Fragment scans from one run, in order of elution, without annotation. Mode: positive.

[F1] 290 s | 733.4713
mz_array = [187.1443, 215.1393, 217.1186, 231.1343, 233.1498, 268.1910, 330.2029, 333.2177, 351.2282, 431.2506]
intensity_array = [2695, 2384, 3105, 9999, 3303, 2109, 2524, 3376, 4138, 4436]

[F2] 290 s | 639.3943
mz_array = [173.1286, 217.1185, 226.0688, 243.0953, 407.1413, 423.1204, 441.1305, 526.3098, 540.3257, 639.3945]
intensity_array = [532, 936, 470, 887, 326, 351, 3205, 403, 1467, 9999]

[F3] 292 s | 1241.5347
mz_array = [319.1614, 329.1477, 358.1725, 447.2201, 483.2197, 484.2042, 501.2308, 590.2787, 669.2729, 775.3473]
intensity_array = [3237, 2802, 5517, 4331, 1517, 8578, 5527, 9999, 1565, 2907]

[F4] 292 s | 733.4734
mz_array = [187.1443, 215.1394, 217.1186, 231.1343, 233.1499, 330.2026, 333.2176, 351.2283, 431.2506, 464.3124]
intensity_array = [5317, 3715, 6464, 9999, 4917, 3601, 4484, 7050, 5195, 3686]

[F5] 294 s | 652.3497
mz_array = [173.1286, 217.1186, 231.1342, 305.1859, 537.3271, 581.3165, 582.3192, 608.3254, 634.3422, 652.3536]
intensity_array = [236, 497, 1121, 370, 268, 2656, 577, 409, 283, 9999]

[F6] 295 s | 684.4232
mz_array = [173.1288, 187.1443, 201.1233, 217.1187, 231.1343, 319.2025, 333.2174, 337.2130, 652.3547, 666.3682]
intensity_array = [1609, 2192, 1344, 4819, 9999, 1372, 1676, 1173, 2229, 4309]

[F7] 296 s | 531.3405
mz_array = [173.1286, 187.1442, 201.1235, 228.1595, 279.1707, 293.1863, 294.1901, 311.1968, 364.2601, 378.2759]
intensity_array = [2475, 1636, 2695, 857, 821, 9999, 979, 5463, 1623, 863]

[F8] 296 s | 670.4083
mz_array = [153.0912, 173.1287, 187.1443, 201.1236, 215.1394, 217.1186, 231.1342, 305.1863, 330.2027, 431.2507]
intensity_array = [1252, 1286, 3361, 1111, 1511, 6923, 9999, 1485, 2368, 1078]

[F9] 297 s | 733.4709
mz_array = [187.1443, 215.1393, 217.1186, 233.1498, 268.1910, 330.2026, 333.2176, 351.2282, 431.2505, 464.3125]
intensity_array = [5580, 4231, 7631, 4387, 2688, 3532, 7465, 9999, 3225, 5605]

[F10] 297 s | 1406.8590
mz_array = [217.1186, 233.1498, 323.1969, 333.2174, 341.2076, 351.2282, 431.2505, 440.2761, 464.3126, 482.3230]
intensity_array = [7411, 4685, 5366, 4072, 5981, 6713, 7372, 7763, 9999, 6176]

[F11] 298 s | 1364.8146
mz_array = [201.1234, 217.1187, 323.1971, 341.2076, 359.2181, 417.2352, 422.2654, 440.2761, 458.2862, 696.3784]
intensity_array = [1500, 5268, 7245, 7304, 1781, 3110, 1515, 9999, 2690, 1774]

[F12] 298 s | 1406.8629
mz_array = [215.1393, 217.1186, 233.1499, 323.1968, 341.2076, 351.2281, 431.2503, 440.2759, 464.3125, 482.3232]
intensity_array = [3613, 8632, 7304, 5727, 6166, 6738, 7079, 8681, 9999, 7172]

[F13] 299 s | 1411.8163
mz_array = [625.3452, 667.3888, 696.3798, 697.3822, 738.4266, 739.4292]
intensity_array = [368, 271, 8656, 705, 9999, 1122]

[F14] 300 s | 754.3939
mz_array = [354.1709, 467.2548, 666.3394, 667.3431, 683.3636, 692.3551, 710.3660, 711.3682, 736.3828, 754.3998]
intensity_array = [260, 2187, 3906, 745, 873, 915, 3257, 590, 381, 9999]

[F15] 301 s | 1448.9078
mz_array = [215.1393, 217.1186, 233.1499, 268.1910, 351.2282, 369.2388, 431.2505, 464.3126, 482.3232, 500.3336]
intensity_array = [2910, 4184, 9999, 2495, 5092, 3220, 4677, 8476, 7114, 5527]

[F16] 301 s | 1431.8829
mz_array = [187.1442, 215.1393, 217.1186, 233.1498, 268.1913, 351.2282, 369.2389, 431.2501, 464.3126, 482.3233]
intensity_array = [3903, 3859, 5019, 9999, 2978, 6899, 3049, 3244, 6459, 4179]

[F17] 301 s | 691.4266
mz_array = [173.1287, 201.1236, 217.1187, 240.1598, 258.1702, 323.1969, 341.2076, 394.2709, 417.2350, 440.2760]
intensity_array = [2451, 2187, 6655, 1666, 1643, 9999, 8236, 1760, 1442, 3012]

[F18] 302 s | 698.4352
mz_array = [187.1443, 215.1393, 217.1186, 231.1341, 250.1803, 330.2028, 333.2176, 334.2209, 351.2282, 418.3068]
intensity_array = [4545, 1827, 7309, 2043, 1190, 1586, 9999, 1124, 7382, 2846]

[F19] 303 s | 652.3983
mz_array = [173.1288, 187.1443, 201.1237, 217.1186, 231.1342, 305.1867, 323.1966, 330.2024, 581.3168, 608.3246]
intensity_array = [2600, 1299, 1221, 5230, 9999, 2698, 1218, 2106, 3872, 996]

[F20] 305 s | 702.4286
mz_array = [173.1287, 187.1444, 201.1234, 217.1186, 219.1340, 231.1343, 268.1909, 323.1970, 341.2075, 351.2282]
intensity_array = [2780, 2827, 2265, 9999, 2624, 4814, 2077, 3281, 2627, 2272]

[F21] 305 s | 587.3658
mz_array = [187.1443, 201.1236, 215.1393, 259.1655, 293.1862, 311.1968, 378.2756, 424.2804, 452.0764, 453.0700]
intensity_array = [8647, 1553, 3625, 1258, 9999, 7411, 3657, 884, 1024, 1444]

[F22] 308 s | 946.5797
mz_array = [408.1952, 528.3174, 592.3176, 641.4034, 705.4025, 720.4147, 769.4967, 882.5809, 883.5843, 946.5791]
intensity_array = [1891, 2727, 1481, 3064, 1575, 1460, 1498, 9999, 2510, 8085]

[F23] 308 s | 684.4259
mz_array = [187.1442, 215.1391, 217.1185, 231.1342, 319.2019, 330.2023, 337.2119, 595.3324, 666.3685, 667.3720]
intensity_array = [1759, 997, 6659, 5615, 1839, 1476, 793, 1409, 9999, 2312]

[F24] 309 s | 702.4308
mz_array = [173.1287, 187.1443, 217.1186, 219.1344, 231.1342, 319.2021, 323.1971, 330.2028, 337.2124, 341.2074]
intensity_array = [2481, 2788, 9999, 1933, 5483, 2091, 3591, 2300, 2048, 2143]

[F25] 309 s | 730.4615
mz_array = [187.1443, 215.1394, 217.1185, 231.1342, 233.1499, 268.1910, 333.2175, 349.2126, 351.2282, 367.2233]
intensity_array = [5322, 3838, 2553, 9999, 4858, 2761, 3115, 3508, 4204, 2986]

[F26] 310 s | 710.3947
mz_array = [508.2254, 511.3107, 595.3718, 596.2897, 621.3474, 639.3580, 640.3607, 666.3648, 692.3845, 710.3953]
intensity_array = [80, 166, 141, 116, 79, 1900, 228, 303, 377, 9999]

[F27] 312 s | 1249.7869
mz_array = [187.1444, 215.1393, 217.1186, 323.1968, 330.2025, 341.2075, 359.2179, 431.2501, 454.2916, 472.3032]
intensity_array = [2428, 2922, 4658, 8935, 2544, 9999, 2259, 5297, 9203, 2780]

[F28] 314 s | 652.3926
mz_array = [173.1286, 187.1442, 201.1235, 217.1185, 236.1648, 316.1870, 319.2019, 337.2122, 390.2754, 417.2349]
intensity_array = [4541, 626, 2412, 9999, 650, 2057, 2175, 659, 1218, 812]

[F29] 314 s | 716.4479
mz_array = [173.1286, 187.1443, 201.1235, 215.1393, 217.1186, 231.1342, 330.2027, 351.2281, 417.2346, 431.2508]
intensity_array = [2472, 3786, 2433, 2846, 9999, 9740, 2140, 2356, 2536, 2079]

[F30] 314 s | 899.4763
mz_array = [286.0712, 319.2018, 337.2124, 339.1341, 357.1085, 375.1192, 376.1236, 411.1558, 592.2661, 610.2784]
intensity_array = [4060, 2820, 1180, 1734, 6523, 9999, 1139, 3244, 3071, 1136]

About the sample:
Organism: Streptomyces sp.
Mass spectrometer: Q Exactive
Study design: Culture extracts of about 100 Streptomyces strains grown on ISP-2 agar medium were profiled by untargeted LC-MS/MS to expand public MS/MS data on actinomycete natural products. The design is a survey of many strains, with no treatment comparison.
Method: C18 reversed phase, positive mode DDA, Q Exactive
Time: 14 days
Material: culture extract
Medium: ISP-2 agar
Extract: methanol
Title: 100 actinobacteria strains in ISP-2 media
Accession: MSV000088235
